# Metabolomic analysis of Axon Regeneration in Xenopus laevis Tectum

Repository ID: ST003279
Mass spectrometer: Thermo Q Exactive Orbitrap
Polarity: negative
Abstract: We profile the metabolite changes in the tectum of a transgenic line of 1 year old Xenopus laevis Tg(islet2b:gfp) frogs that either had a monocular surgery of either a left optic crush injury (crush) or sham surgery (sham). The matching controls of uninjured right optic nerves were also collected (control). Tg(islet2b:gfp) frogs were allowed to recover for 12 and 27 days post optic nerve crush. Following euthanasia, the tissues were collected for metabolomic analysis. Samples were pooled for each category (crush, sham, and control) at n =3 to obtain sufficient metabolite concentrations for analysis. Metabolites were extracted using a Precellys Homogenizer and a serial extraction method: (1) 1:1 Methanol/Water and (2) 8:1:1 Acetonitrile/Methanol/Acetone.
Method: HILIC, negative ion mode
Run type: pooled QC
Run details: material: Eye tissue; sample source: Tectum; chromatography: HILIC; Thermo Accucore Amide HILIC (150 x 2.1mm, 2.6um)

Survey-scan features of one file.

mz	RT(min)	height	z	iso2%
136.862	11.60	6.7e5	-	-
166.832	11.60	5.0e5	-	-
170.870	11.60	2.6e5	-	-
174.969	11.60	1.8e5	-	-
172.867	11.60	1.5e5	-	-
202.948	11.60	1.4e5	-	-
185.865	11.60	8.1e4	-	-
186.103	11.61	3.5e5	-	-
138.859	11.61	1.8e5	-	-
172.084	11.61	1.3e5	-	-
172.083	11.61	1.2e5	-	-
106.040	11.63	8.0e5	-	-
82.953	11.63	7.1e5	-	-
193.815	11.63	2.0e5	-	-
259.816	11.65	8.7e5	-	-
116.927	11.65	5.9e5	-	-
201.802	11.65	4.9e5	-	-
333.800	11.65	1.8e5	-	-
253.827	11.65	1.8e5	-	-
159.844	11.65	1.7e5	1	-
208.934	11.65	1.7e5	-	-
256.822	11.65	1.6e5	-	-
335.797	11.65	1.6e5	-	-
258.819	11.65	1.5e5	-	-
315.833	11.65	1.3e5	1	77
219.845	11.65	1.2e5	-	-
261.813	11.65	9.1e4	-	-
221.842	11.65	7.8e4	-	-
297.823	11.65	7.6e4	-	-
171.831	11.65	6.8e4	-	-
210.931	11.65	6.6e4	-	-
299.820	11.65	6.6e4	-	-
337.794	11.65	5.6e4	-	-
89.023	11.67	5.8e5	-	-
135.075	11.67	4.5e5	-	-
121.028	11.67	3.1e5	-	-
80.974	11.67	1.4e5	-	-
218.959	11.68	1.1e6	-	-
138.859	11.68	2.0e5	-	-
232.975	11.68	1.3e5	-	-
208.064	11.70	1.0e6	1	32
256.050	11.70	9.4e5	1	32
166.832	11.70	8.5e5	-	-
105.959	11.70	8.3e5	-	-
136.861	11.70	7.9e5	-	-
186.103	11.70	7.1e5	1	-
155.873	11.70	6.8e5	-	-
235.084	11.70	4.2e5	1	-
170.870	11.70	3.6e5	-	-
191.855	11.70	3.2e5	-	-
157.872	11.70	2.0e5	-	-
162.835	11.70	1.8e5	-	-
286.081	11.70	1.6e5	-	-
162.842	11.70	1.2e5	-	-
186.883	11.70	1.2e5	-	-
178.815	11.70	1.2e5	-	-
157.870	11.70	1.2e5	-	-
183.848	11.70	1.1e5	-	-
176.817	11.70	1.0e5	-	-
224.803	11.70	9.1e4	-	-
172.831	11.70	7.5e4	-	-
188.861	11.70	7.2e4	-	-
204.791	11.70	6.6e4	-	-
206.789	11.70	6.4e4	-	-
185.845	11.70	6.2e4	-	-
298.097	11.70	5.7e4	-	-
193.815	11.72	3.3e5	-	-
115.920	11.74	9.4e5	-	-
201.802	11.74	6.7e5	-	-
259.816	11.74	6.5e5	-	-
130.956	11.74	1.0e5	-	-
102.956	11.74	9.3e4	-	-
315.834	11.74	9.2e4	-	-
122.035	11.74	6.0e4	-	-
105.018	11.75	1.2e6	-	-
129.055	11.77	1.7e5	-	-
188.933	11.77	1.1e5	-	-
136.909	11.77	7.8e4	-	-
167.836	11.79	9.1e4	-	-
188.971	11.81	7.2e5	-	-
128.959	11.81	1.2e5	-	-
103.919	11.81	1.1e5	-	-
138.859	11.82	2.7e5	-	-
80.974	11.84	1.0e5	-	-
441.681	11.84	8.6e4	-	-
219.845	11.84	5.2e4	-	-
83.024	11.86	3.7e5	-	-
135.075	11.86	2.6e5	-	-
91.004	11.86	1.5e5	-	-
105.045	11.86	8.7e4	-	-
135.970	11.88	1.4e5	-	-
158.846	11.89	9.3e5	-	-
220.853	11.89	9.9e4	-	-
188.971	11.91	8.4e5	-	-
240.911	11.91	4.4e5	-	-
105.959	11.91	3.0e5	-	-
194.915	11.91	2.5e5	-	-
136.909	11.91	1.2e5	-	-
144.942	11.91	1.1e5	-	-
191.928	11.91	9.0e4	-	-
